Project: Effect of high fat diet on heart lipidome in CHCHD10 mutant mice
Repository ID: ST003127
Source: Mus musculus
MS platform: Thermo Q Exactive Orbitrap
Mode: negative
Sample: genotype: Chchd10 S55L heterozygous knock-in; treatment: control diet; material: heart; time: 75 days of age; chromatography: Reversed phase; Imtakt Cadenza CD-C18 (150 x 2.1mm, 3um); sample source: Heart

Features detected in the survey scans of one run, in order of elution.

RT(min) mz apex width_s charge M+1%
20.85 976.5860 1.1e5 12 1 57
20.85 832.7696 5.9e4 6 - -
20.85 1029.6057 5.3e4 13 - -
20.85 1467.9740 4.5e4 5 - -
20.85 1381.5414 4.3e4 8 2 96
20.87 967.6353 5.6e5 13 1 52
20.87 912.6711 3.4e5 12 - -
20.87 704.5623 2.5e5 7 - -
20.87 894.6223 1.5e5 12 1 47
20.87 847.6076 9.1e4 8 - -
20.87 1018.5946 7.2e4 9 1 66
20.87 946.6419 5.2e4 12 - -
20.87 889.6648 4.3e4 14 - -
20.89 1035.6247 1.1e5 16 1 78
20.89 1567.2470 1.0e5 12 1 53
20.89 957.6064 8.1e4 15 1 69
20.89 934.6295 7.1e4 27 1 42
20.91 916.6377 5.9e5 15 1 58
20.91 889.6192 2.5e5 14 1 48
20.91 840.6573 1.8e5 9 1 48
20.91 798.5612 1.3e5 21 1 46
20.91 870.6650 6.9e4 9 1 59
20.91 979.5922 6.3e4 14 1 82
20.91 1051.5999 4.2e4 12 - -
20.92 1163.7514 2.9e5 20 1 68
20.92 984.6255 2.0e5 14 1 51
20.92 792.5930 1.2e5 11 1 45
20.92 906.6095 9.4e4 14 1 46
20.92 839.5568 8.8e4 12 - -
20.92 1052.6140 6.7e4 12 1 62
20.92 1001.6152 5.2e4 14 - -
20.94 612.5580 3.1e5 8 1 39
20.94 822.5658 1.8e5 9 1 45
20.94 933.6295 1.4e5 14 - -
20.94 900.5975 8.2e4 21 - -
20.94 1000.6063 5.0e4 18 - -
20.94 1237.8232 4.4e4 6 1 87
20.96 629.5486 2.4e5 9 1 38
20.96 954.6433 9.1e4 13 1 59
20.96 1062.6414 4.5e4 14 - -
20.96 974.5951 4.5e4 8 - -
20.98 1211.7485 1.7e5 27 1 76
20.98 903.6460 6.2e4 20 1 65
21.00 769.6242 2.2e5 11 1 50
21.00 1011.6450 4.9e4 20 - -
21.02 723.5783 5.6e4 13 - -
21.04 692.5450 1.0e5 8 1 54
21.04 1031.7339 8.9e4 12 1 62
21.06 798.6031 4.8e5 24 1 53
21.06 614.5289 4.5e5 8 1 44
21.06 848.6182 2.1e5 7 1 44
21.06 907.6943 1.8e5 13 1 80
21.06 693.5794 1.4e5 22 - -
21.06 872.5794 1.2e5 11 1 53
21.06 737.5954 1.1e5 14 - -
21.06 738.5989 8.6e4 13 - -
21.06 866.5914 7.8e4 28 1 83
21.06 889.5705 6.2e4 9 - -
21.06 578.5511 4.4e4 8 - -
21.06 1237.7595 4.1e4 14 - -
21.08 673.5742 1.5e5 19 1 44
21.08 794.6074 4.9e4 9 - -
21.08 898.5294 4.8e4 9 - -
21.08 950.5330 4.8e4 7 - -
21.08 916.5255 4.6e4 8 - -
21.10 814.5590 4.8e5 11 1 43
21.10 857.5660 3.4e5 12 1 42
21.10 831.5512 2.5e5 9 1 62
21.10 676.5892 2.1e5 18 1 56
21.10 763.6101 1.6e5 15 1 52
21.10 726.5816 1.3e5 20 1 53
21.10 743.6093 1.3e5 14 1 37
21.10 830.5443 1.2e5 11 - -
21.10 824.5778 8.1e4 11 1 40
21.10 976.5487 7.4e4 7 1 38
21.10 810.6026 6.3e4 7 - -
21.10 666.5607 5.9e4 8 - -
21.10 646.5556 5.9e4 20 - -
21.10 1072.7130 4.4e4 5 - -
21.12 1215.7835 2.3e5 25 1 67
21.12 1004.7267 2.3e5 9 1 86
21.12 656.5847 2.1e5 18 1 44
21.12 653.5841 1.9e5 11 1 43
21.12 563.5512 1.8e5 7 1 39
21.12 908.5617 1.8e5 12 1 56
21.12 835.5831 1.5e5 9 1 54
21.12 882.5448 1.2e5 11 - -
21.12 944.6679 1.1e5 8 1 37
21.12 709.5513 1.1e5 9 - -
21.12 995.6634 1.1e5 9 1 48
21.12 925.5533 8.9e4 11 - -
21.12 691.4646 8.3e4 9 - -
21.12 809.5679 8.1e4 11 1 55
21.12 1463.9592 7.9e4 24 1 94
21.12 875.7275 7.7e4 9 1 65
21.12 889.7435 7.1e4 11 1 51
21.12 804.5297 7.0e4 8 1 44
21.12 1164.0885 6.8e4 5 - -
21.12 776.6188 6.2e4 12 - -
21.12 1337.1458 5.4e4 5 1 74
21.12 1021.7169 5.2e4 7 - -
21.12 741.5581 5.2e4 9 - -
21.12 622.5357 5.2e4 7 - -
21.12 896.6775 5.0e4 9 - -
21.12 938.6867 4.9e4 8 - -
21.12 909.7003 4.3e4 15 - -
21.12 967.5240 4.2e4 7 - -
21.14 822.6030 5.4e5 9 1 50
21.14 1180.7937 1.9e5 9 1 73
21.14 928.6819 1.8e5 9 1 19
21.14 877.6856 1.5e5 5 - -
21.14 750.6359 1.1e5 8 1 41
21.14 899.5371 6.5e4 11 1 63
21.14 703.5682 5.9e4 11 - -
21.14 856.5487 5.6e4 11 - -
21.14 903.7610 5.6e4 7 - -
21.14 890.5865 5.2e4 9 - -
21.14 909.5231 4.4e4 11 - -
21.16 808.6649 6.8e4 8 - -
21.16 727.5442 5.2e4 13 - -
21.16 942.5417 4.4e4 11 - -
21.16 759.5478 4.3e4 9 - -
21.18 844.6457 5.1e5 8 - -
21.18 640.5446 2.8e5 9 - -
21.18 922.6608 2.8e5 8 1 57
21.18 848.5830 1.8e5 8 1 38
21.18 865.5705 1.0e5 11 - -
21.18 716.5596 8.0e4 8 1 56
21.18 891.5890 6.0e4 7 - -
21.18 990.6496 5.6e4 7 1 57
21.18 916.5686 5.5e4 11 1 46
21.18 792.5929 4.8e4 7 - -
21.18 710.5563 4.8e4 7 - -
21.18 912.6275 4.5e4 11 - -
21.20 871.6931 5.4e5 16 1 56
21.20 742.5765 1.8e5 12 1 40
21.20 939.6851 1.1e5 11 1 47
21.20 918.6548 7.1e4 8 - -
21.20 823.6461 6.0e4 11 - -
21.20 889.6874 6.0e4 8 - -
21.20 969.6518 5.8e4 8 1 62
21.22 901.6637 2.2e5 9 1 53
21.22 824.6169 1.9e5 12 1 50
21.22 851.6668 9.7e4 13 - -
21.22 1081.7488 4.1e4 8 1 68
21.24 877.7051 2.5e5 9 1 61
21.24 789.6262 1.1e5 14 - -
21.24 945.6909 4.9e4 7 - -
21.26 964.6347 7.3e4 9 1 60
21.26 694.5819 6.5e4 13 - -
21.26 857.6271 4.6e4 8 - -
21.26 649.9561 4.1e4 28 - -
21.28 896.6443 4.1e5 11 1 73
21.28 1015.6296 7.9e4 9 1 50
21.28 1054.7448 4.4e4 9 - -
21.30 930.6540 5.8e5 12 1 51
21.30 981.6522 5.8e5 12 1 53
21.30 785.6495 4.3e5 9 1 47
21.30 998.6417 2.3e5 12 1 48
21.30 947.6445 2.0e5 9 1 42
21.30 920.6256 1.4e5 11 1 53
21.30 986.7561 1.2e5 11 1 57
21.30 1066.6271 9.9e4 9 1 48
21.30 971.6224 9.8e4 12 1 64
21.30 782.6506 9.0e4 8 1 70
21.30 988.6119 7.2e4 11 1 40
21.30 1032.6181 6.6e4 9 1 66
21.30 959.6573 6.3e4 9 1 86
21.30 1043.6244 6.1e4 11 1 66
21.30 1039.6105 5.7e4 9 - -
21.30 675.6672 5.6e4 12 - -
21.30 744.5892 5.0e4 15 1 55
21.30 886.6164 5.0e4 9 1 47
21.30 1083.6200 4.6e4 7 - -
21.30 893.6065 4.5e4 19 - -
21.30 969.7374 4.5e4 8 - -
21.30 1058.5911 4.3e4 12 - -
21.32 903.6357 2.6e5 11 1 51
21.32 1049.6397 1.6e5 12 1 56
21.32 975.6349 1.1e5 12 1 72
21.32 997.6272 8.3e4 11 - -
21.32 726.6274 7.4e4 13 1 43
21.32 211.4218 6.1e4 11 - -
21.32 1125.8621 4.6e4 11 - -
21.34 782.6079 3.9e5 9 1 54
21.34 929.6371 1.8e5 9 - -
21.34 633.8861 1.3e5 19 - -
21.34 717.6009 1.0e5 8 1 51
21.34 1111.8469 4.6e4 12 1 60
21.34 700.6103 4.4e4 6 - -
21.34 1117.6285 4.3e4 12 1 75
21.36 1165.7678 2.1e5 20 1 69
21.36 706.5282 7.9e4 6 - -
21.36 769.3962 4.7e4 8 1 74
21.38 893.6679 3.0e5 8 1 74
21.38 634.8821 2.9e5 20 1 46
21.38 602.8923 1.6e5 19 1 48
21.38 769.3536 1.3e5 5 - -
21.38 874.5970 1.0e5 10 1 61
21.38 473.2831 8.8e4 20 - -
